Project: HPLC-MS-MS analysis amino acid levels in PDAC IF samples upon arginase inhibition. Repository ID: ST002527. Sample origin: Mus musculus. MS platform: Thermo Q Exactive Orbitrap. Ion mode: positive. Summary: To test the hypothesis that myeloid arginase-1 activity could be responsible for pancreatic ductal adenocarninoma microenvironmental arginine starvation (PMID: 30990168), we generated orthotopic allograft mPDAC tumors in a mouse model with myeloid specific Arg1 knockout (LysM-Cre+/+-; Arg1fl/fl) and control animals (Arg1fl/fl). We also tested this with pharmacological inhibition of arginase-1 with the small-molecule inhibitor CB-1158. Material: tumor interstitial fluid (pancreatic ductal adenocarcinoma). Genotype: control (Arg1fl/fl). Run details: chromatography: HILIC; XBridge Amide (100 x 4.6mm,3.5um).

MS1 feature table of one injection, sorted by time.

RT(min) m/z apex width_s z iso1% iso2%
5.49 374.3259 1.0e5 6 - - -
5.49 327.2010 7.1e4 8 - - -
5.49 274.1912 6.1e4 12 - - -
5.49 391.1877 5.8e4 6 - - -
5.49 292.2116 3.9e4 13 - - -
5.49 138.1276 2.6e4 32 - - -
5.51 497.2351 6.0e5 10 1 16 -
5.51 212.1490 5.8e5 9 1 9 -
5.51 305.1566 5.5e5 9 1 15 -
5.51 349.1826 3.3e5 7 - - -
5.51 393.2091 2.1e5 8 - - -
5.51 241.1909 2.1e5 8 - - -
5.51 371.3262 2.0e5 7 - - -
5.51 437.2350 1.4e5 7 - - -
5.51 141.1021 9.3e4 8 - - -
5.51 178.0893 8.8e4 7 - - -
5.51 481.2610 7.9e4 7 - - -
5.51 244.1651 6.9e4 6 - - -
5.51 420.3093 6.7e4 7 - - -
5.51 267.1602 5.7e4 6 - - -
5.51 341.2273 5.0e4 6 - - -
5.51 320.2064 4.9e4 13 - - -
5.51 93.0447 2.8e4 45 - - -
5.53 423.2745 1.5e5 9 2 35 -
5.53 386.3259 1.5e5 9 - - -
5.53 401.2612 1.1e5 9 - - -
5.53 297.2017 1.0e5 9 - - -
5.53 379.2480 9.5e4 7 - - -
5.53 357.1414 8.8e4 6 - - -
5.53 185.1648 7.6e4 12 - - -
5.53 332.2436 6.9e4 10 - - -
5.53 133.0859 6.7e4 16 - - -
5.53 204.1053 5.8e4 7 - - -
5.53 316.2840 5.3e4 14 - - -
5.56 440.3087 3.3e5 9 1 23 -
5.56 253.1327 2.1e5 9 - - -
5.56 288.2529 1.7e5 10 - - -
5.56 473.2638 1.6e5 19 1 30 -
5.56 206.1385 1.5e5 13 - - -
5.56 212.9383 1.4e5 10 - - -
5.56 489.3139 1.3e5 9 2 36 -
5.56 123.0612 1.2e5 14 - - -
5.56 125.0593 9.1e4 12 - - -
5.56 196.9643 9.1e4 9 - - -
5.56 69.0448 9.0e4 17 - - -
5.56 445.2867 8.7e4 7 - - -
5.56 80.0494 7.6e4 115 - - -
5.56 236.1659 7.4e4 13 - - -
5.56 123.0397 7.3e4 12 - - -
5.56 119.0602 6.7e4 17 - - -
5.56 477.7645 6.0e4 6 - - -
5.56 453.1668 5.4e4 19 - - -
5.56 198.1675 5.4e4 7 - - -
5.56 228.1724 5.3e4 12 - - -
5.56 455.7521 4.8e4 7 - - -
5.56 155.1542 4.1e4 12 - - -
5.56 89.0708 4.0e4 16 - - -
5.56 186.2216 3.3e4 7 - - -
5.58 396.3100 6.3e5 9 1 25 -
5.58 123.0598 3.1e5 13 - - -
5.58 123.0501 2.8e5 7 - - -
5.58 164.0817 1.5e5 14 - - -
5.58 467.3000 1.2e5 9 2 50 -
5.58 123.0625 6.3e4 13 - - -
5.58 123.0646 5.0e4 12 - - -
5.58 123.0453 5.0e4 9 - - -
5.58 79.0413 4.8e4 9 - - -
5.58 287.2074 3.5e4 6 - - -
5.58 71.3058 3.5e4 6 - - -
5.58 465.2607 3.4e4 39 - - -
5.58 80.0368 2.9e4 25 - - -
5.61 394.2943 3.6e5 10 1 24 -
5.61 123.0507 3.2e5 9 - - -
5.61 123.0589 2.3e5 13 - - -
5.61 143.0813 5.3e4 44 - - -
5.61 209.1647 4.2e4 10 - - -
5.61 209.2010 3.9e4 7 - - -
5.61 188.8254 3.0e4 10 - - -
5.61 399.2470 2.8e4 13 - - -
5.61 181.1698 2.8e4 37 - - -
5.63 151.0963 7.1e5 13 1 6 -
5.63 208.1541 4.2e5 12 1 12 -
5.63 168.1228 3.2e5 12 - - -
5.63 272.1852 1.9e5 10 - - -
5.63 243.1813 8.7e4 9 - - -
5.63 494.3599 7.2e4 9 - - -
5.63 285.2411 6.8e4 7 - - -
5.63 170.8541 4.5e4 21 - - -
5.63 299.3050 4.4e4 9 - - -
5.66 240.1492 3.8e5 9 1 18 -
5.66 185.1281 1.2e5 22 - - -
5.66 438.2840 5.7e4 6 - - -
5.66 410.2655 5.5e4 7 - - -
5.66 367.2713 4.7e4 6 - - -
5.66 324.2637 4.6e4 9 - - -
5.66 492.3427 3.5e4 6 - - -
5.66 172.8515 3.1e4 15 - - -
5.66 268.2630 3.1e4 6 - - -
5.66 123.9405 2.7e4 7 - - -
5.68 176.9923 4.7e5 12 - - -
5.68 161.0183 1.4e5 13 - - -
5.68 186.8281 3.8e4 19 - - -
5.68 274.9691 3.6e4 13 - - -
5.68 202.0447 3.4e4 10 - - -
5.68 244.7866 3.1e4 18 - - -
5.68 211.0128 2.8e4 7 - - -
5.68 330.3360 2.6e4 23 - - -
5.68 83.0688 2.5e4 16 - - -
5.68 250.1777 2.5e4 10 - - -
5.70 192.9662 4.5e5 12 1 5 15
5.70 441.3314 1.6e5 15 1 27 -
5.70 266.1725 1.3e5 12 - - -
5.70 392.2785 9.3e4 10 - - -
5.70 197.0894 7.1e4 15 - - -
5.70 246.7839 3.1e4 13 - - -
5.70 178.9904 2.9e4 9 - - -
5.70 408.2505 2.7e4 6 - - -
5.70 282.2171 2.7e4 6 - - -
5.70 109.0760 2.5e4 40 - - -
5.73 244.1905 6.3e5 12 1 13 -
5.73 302.2434 4.6e5 12 1 15 -
5.73 343.2949 4.0e5 10 1 19 -
5.73 282.1463 1.7e5 12 1 15 -
5.73 105.0658 3.4e4 150 - - -
5.73 303.2278 2.9e4 10 - - -
5.73 258.9953 2.5e4 12 - - -
5.75 226.1799 2.5e5 12 - - -
5.75 357.2854 1.5e5 12 - - -
5.75 118.0661 9.6e4 26 - - -
5.75 490.3290 9.0e4 10 1 33 -
5.75 202.9619 8.0e4 13 - - -
5.75 381.2507 6.6e4 10 - - -
5.75 488.3110 6.2e4 13 - - -
5.75 472.3987 4.6e4 9 - - -
5.75 358.2945 3.4e4 6 - - -
5.75 212.9712 3.1e4 12 - - -
5.75 231.0350 2.8e4 10 - - -
5.78 298.0965 4.4e5 12 1 9 -
5.78 464.3363 2.1e5 12 1 28 -
5.78 331.2045 1.9e5 13 1 20 -
5.78 186.9880 8.6e4 13 - - -
5.78 381.2143 5.9e4 13 - - -
5.78 335.2115 5.6e4 12 - - -
5.78 247.0090 4.2e4 13 - - -
5.78 100.0392 3.4e4 37 - - -
5.78 369.1601 2.6e4 9 - - -
5.80 368.2789 6.5e5 12 1 23 -
5.80 184.0730 5.9e4 19 - - -
5.83 464.3128 8.0e5 12 1 25 -
5.83 343.2585 4.7e5 15 - - -
5.83 401.3115 3.6e5 13 1 24 -
5.83 111.0552 5.9e4 46 - - -
5.83 490.3515 4.9e4 9 - - -
5.83 81.0470 3.4e4 29 - - -
5.83 390.2617 3.0e4 9 - - -
5.83 477.3084 2.4e4 9 - - -
5.85 452.3130 9.8e4 13 - - -
5.85 271.2741 9.5e4 12 - - -
5.85 221.1696 7.7e4 17 - - -
5.85 83.0517 3.4e4 26 - - -
5.85 86.0236 3.1e4 37 - - -
5.88 130.1589 5.9e5 12 - - -
5.88 468.3685 4.0e4 10 - - -
5.88 221.0550 2.9e4 10 - - -
5.90 462.2974 2.0e5 12 1 24 -
5.90 460.2787 1.0e5 12 1 20 -
5.90 213.1155 1.0e5 13 - - -
5.90 131.0814 1.0e5 23 - - -
5.90 366.2629 9.0e4 10 - - -
5.90 306.1478 5.6e4 12 - - -
5.90 356.2789 5.6e4 13 - - -
5.90 466.3521 4.0e4 12 - - -
5.90 410.2892 3.8e4 20 - - -
5.90 157.1698 3.5e4 32 - - -
5.90 237.0287 2.6e4 12 - - -
5.92 353.2317 5.6e5 15 1 23 -
5.92 444.3678 3.3e5 10 1 26 -
5.92 476.2535 2.2e5 10 1 17 -
5.92 229.1989 4.7e4 49 - - -
5.92 114.0549 2.9e4 41 - - -
5.92 416.2139 2.5e4 22 - - -
5.95 302.2144 3.7e5 10 1 14 13
5.95 442.3522 3.2e5 9 1 25 -
5.95 245.0994 2.0e5 16 - - -
5.95 302.3048 1.5e5 10 1 24 -
5.95 482.3062 1.4e5 12 2 40 -
5.95 124.0834 1.1e5 9 - - -
5.95 322.2331 1.0e5 12 - - -
5.95 462.3204 5.1e4 9 - - -
5.95 223.1175 4.8e4 14 - - -
5.95 423.2137 3.7e4 12 - - -
5.95 348.2737 3.4e4 25 - - -
5.95 228.1128 3.0e4 7 - - -
5.95 164.0739 3.0e4 7 - - -
5.95 338.2796 2.9e4 7 - - -
5.95 344.3149 2.9e4 32 - - -
5.95 169.0970 2.8e4 41 - - -
5.95 240.1439 2.5e4 12 - - -
5.95 124.3342 2.5e4 6 - - -
5.97 342.2634 5.1e5 10 1 20 22
5.97 440.3364 3.5e5 9 1 23 -
5.97 261.0734 1.6e5 16 - - -
5.97 438.3209 1.2e5 10 - - -
5.97 460.2940 7.0e4 9 2 76 -
5.97 492.7710 5.7e4 12 2 45 -
5.97 470.7570 5.7e4 10 - - -
5.97 436.2813 5.5e4 9 - - -
5.97 144.1746 4.2e4 10 - - -
5.97 424.2819 3.9e4 6 - - -
5.97 91.0582 3.3e4 40 - - -
5.97 317.2105 3.2e4 19 - - -
5.97 418.2426 3.0e4 66 - - -
5.97 264.1805 2.4e4 16 - - -
6.00 482.3241 7.3e5 9 1 29 -
6.00 250.0933 2.9e5 12 1 8 -
6.00 339.2405 1.5e5 9 - - -
6.00 240.2319 1.3e5 9 - - -
6.00 323.2665 8.8e4 9 - - -
6.00 286.2122 3.7e4 9 - - -
6.02 478.2925 8.0e5 9 1 28 -
6.02 416.3366 5.1e5 7 1 25 -
6.02 300.2894 2.8e5 7 - - -
6.02 468.3443 1.4e5 9 - - -
6.02 388.2687 1.3e5 16 1 27 -
6.02 298.1855 6.1e4 16 - - -
6.02 274.2376 5.8e4 28 - - -
6.02 410.2660 5.6e4 6 - - -
6.02 456.3157 4.6e4 7 - - -
6.02 315.2640 4.3e4 9 - - -
6.02 290.2327 3.4e4 29 - - -
6.02 83.0519 3.3e4 10 - - -
6.02 388.2539 3.2e4 13 - - -
6.02 316.1961 3.2e4 7 - - -
6.02 240.0275 2.9e4 28 - - -
6.02 272.1968 2.7e4 6 - - -
6.05 468.3080 7.3e5 7 1 24 -
6.05 440.3131 3.8e5 7 1 21 -
6.05 340.2478 2.5e5 9 1 19 -
6.05 328.2477 1.8e5 10 1 22 85
6.05 414.3210 1.6e5 9 1 22 -
6.05 434.1803 1.5e5 9 - - -
6.05 388.2262 1.4e5 9 - - -
6.05 335.2212 1.0e5 16 - - -
6.05 492.2485 9.9e4 6 - - -
6.05 372.2852 8.1e4 10 - - -
6.05 319.1150 7.6e4 15 - - -
6.05 476.2749 7.1e4 7 - - -
6.05 337.2369 6.2e4 9 - - -
6.05 455.1097 6.2e4 9 - - -
6.05 372.2739 6.1e4 10 - - -
6.05 317.1891 4.6e4 6 - - -
6.05 337.1256 4.0e4 20 - - -
6.05 118.8299 3.1e4 6 - - -
6.05 170.1175 2.6e4 38 - - -
6.05 230.1396 2.6e4 34 - - -
6.05 319.2262 2.4e4 6 - - -
6.07 412.3050 1.6e5 7 - - -
6.07 430.3384 1.5e5 10 - - -
6.07 182.1902 1.5e5 7 - - -
6.07 459.3513 7.9e4 10 - - -
6.07 477.2452 7.1e4 9 - - -
6.07 452.2769 6.1e4 7 - - -
6.07 250.9563 5.6e4 12 - - -
6.07 260.2218 3.7e4 15 - - -
6.07 433.2195 3.4e4 7 - - -
6.07 412.2903 2.7e4 12 - - -
6.09 316.2478 6.9e5 9 1 17 -
6.09 388.3052 2.1e5 7 1 27 -
6.09 203.1389 1.1e5 12 - - -
6.09 382.2581 9.8e4 12 1 27 -
6.09 276.1990 7.5e4 7 - - -
6.09 253.1909 6.2e4 12 - - -
6.09 354.9854 5.6e4 9 - - -
6.09 339.0114 5.3e4 9 - - -
6.09 266.9303 4.8e4 10 - - -
6.09 194.9456 3.6e4 7 - - -
6.09 356.9827 2.8e4 7 - - -
6.09 370.2698 2.6e4 6 - - -
6.09 83.0689 2.5e4 18 - - -
6.09 212.1643 2.4e4 10 - - -
6.09 253.1411 2.4e4 6 - - -
6.12 259.1764 5.3e5 9 1 10 -
6.12 386.2896 2.3e5 9 1 22 -
6.12 338.2319 1.7e5 9 - - -
6.12 303.1201 1.2e5 9 - - -
6.12 183.1127 9.5e4 13 - - -
6.12 282.1909 7.5e4 7 - - -
6.12 288.1779 6.3e4 10 - - -
6.12 443.3216 5.6e4 7 - - -
6.12 281.0533 4.7e4 12 - - -
6.12 272.2580 3.0e4 9 - - -
6.12 303.0351 3.0e4 7 - - -
6.12 319.0087 2.7e4 7 - - -
6.12 244.2268 2.6e4 9 - - -
6.14 246.2062 4.5e5 19 1 15 -
6.14 274.1833 3.1e5 7 - - -
6.14 266.1960 2.4e5 10 1 10 -
6.14 384.2738 2.3e5 7 1 20 -
6.14 168.1130 1.3e5 9 - - -
6.14 127.0501 6.4e4 10 - - -
6.14 288.2279 6.1e4 7 - - -
6.14 154.0861 5.9e4 15 - - -
6.14 387.0638 5.2e4 6 - - -
6.14 208.1443 4.3e4 12 - - -
6.14 231.1701 4.1e4 10 - - -
6.14 301.1866 4.0e4 47 - - -
6.14 83.0640 3.5e4 38 - - -
6.14 261.2173 3.5e4 7 - - -
6.14 261.1308 3.1e4 12 - - -
6.14 305.1566 2.7e4 7 - - -
6.14 276.2165 2.6e4 19 - - -
6.17 174.1852 2.2e5 7 - - -
6.17 358.2695 1.2e5 9 - - -
6.17 416.3227 1.0e5 9 - - -
6.17 217.0193 8.7e4 10 - - -
6.17 190.9442 4.6e4 10 - - -
6.17 480.2781 4.1e4 12 - - -
6.17 302.2326 3.9e4 7 - - -
6.17 389.2904 2.7e4 9 - - -
6.19 172.9723 3.9e5 10 - - -
6.19 188.9461 3.4e5 10 - - -
6.19 312.2165 2.2e5 10 - - -
6.19 156.9983 1.1e5 10 - - -
6.19 175.0477 9.9e4 7 - - -
6.19 191.0216 9.8e4 6 - - -
6.19 232.9933 8.7e4 12 - - -
6.19 275.0677 7.4e4 7 - - -
6.19 174.9703 2.6e4 7 - - -
6.22 158.8430 4.8e5 13 - - -
6.22 156.8451 4.3e5 13 - - -
6.22 358.2582 3.5e5 9 1 20 -
6.22 300.2773 2.5e5 6 2 33 -
6.22 360.2738 1.4e5 9 - - -
6.22 155.1541 1.4e5 7 - - -
6.22 177.0657 1.1e5 9 - - -
6.22 113.0345 6.3e4 10 - - -
6.22 160.8411 6.0e4 14 - - -
6.22 318.2268 5.3e4 7 - - -
6.22 136.0392 4.9e4 9 - - -
6.22 161.0919 4.4e4 38 - - -
6.22 126.8952 4.1e4 12 - - -
6.22 230.2112 4.0e4 13 - - -
6.22 183.8956 3.2e4 9 - - -
6.24 479.8063 8.0e5 7 2 44 -
6.24 331.1511 7.3e5 7 1 12 -
6.24 490.2706 4.8e5 7 2 47 -
6.24 154.0497 2.7e5 10 - - -
6.24 457.7938 2.6e5 7 2 53 -
6.24 287.1251 2.4e5 7 - - -
6.24 142.8691 2.1e5 13 - - -
6.24 140.8711 2.0e5 13 - - -
6.24 369.1070 2.0e5 6 - - -
6.24 336.2163 2.0e5 6 - - -
6.24 468.2572 1.9e5 7 2 35 -
6.24 300.2165 1.4e5 7 - - -
6.24 482.2846 1.2e5 6 2 34 -
6.24 487.2351 1.1e5 7 2 46 -
6.24 479.2484 9.8e4 6 2 58 -
6.24 241.0928 8.1e4 7 - - -
6.24 353.1331 8.0e4 7 - - -
6.24 147.0760 6.2e4 10 - - -
6.24 300.2277 6.1e4 12 - - -
6.24 460.2721 5.7e4 9 - - -
6.24 463.2299 4.3e4 6 - - -
6.24 498.2247 3.7e4 6 - - -
6.24 124.8972 3.6e4 13 - - -
6.24 98.0712 3.2e4 90 - - -
6.24 157.1415 3.0e4 61 - - -
6.24 170.0810 2.6e4 7 - - -
6.27 199.0377 6.4e5 13 - - -
6.27 197.0394 5.5e5 13 1 6 -
6.27 389.2041 3.2e5 6 - - -
6.27 168.0653 3.0e5 10 - - -
6.27 262.2010 2.9e5 16 1 14 -
6.27 243.0985 2.0e5 8 - - -
6.27 308.1851 1.1e5 6 - - -
6.27 472.7981 1.1e5 7 2 56 -
6.27 494.8106 9.3e4 6 - - -
6.27 150.0549 8.7e4 9 - - -
6.27 160.0967 8.6e4 12 - - -
6.27 350.1627 7.5e4 6 - - -
6.27 240.0653 6.4e4 17 - - -
6.27 356.2424 6.2e4 7 - - -
6.27 325.0805 6.0e4 6 - - -
6.27 214.1588 5.8e4 7 - - -
6.27 483.2619 5.7e4 7 - - -
6.27 422.1944 5.6e4 7 - - -
6.27 89.0575 5.3e4 6 - - -
6.27 140.1078 4.7e4 49 - - -
6.27 130.0651 3.2e4 14 - - -
6.29 116.7936 1.9e5 8 - - -
6.29 101.0954 8.7e4 7 - - -
6.29 124.9997 7.8e4 8 - - -
6.29 323.0651 7.3e4 8 - - -
6.29 471.9132 6.6e4 6 - - -
6.29 101.0932 6.6e4 6 - - -
6.29 429.2940 5.8e4 9 - - -
6.29 121.0503 4.8e4 9 - - -
6.29 337.1436 4.5e4 46 - - -
6.29 157.0971 4.4e4 93 - - -
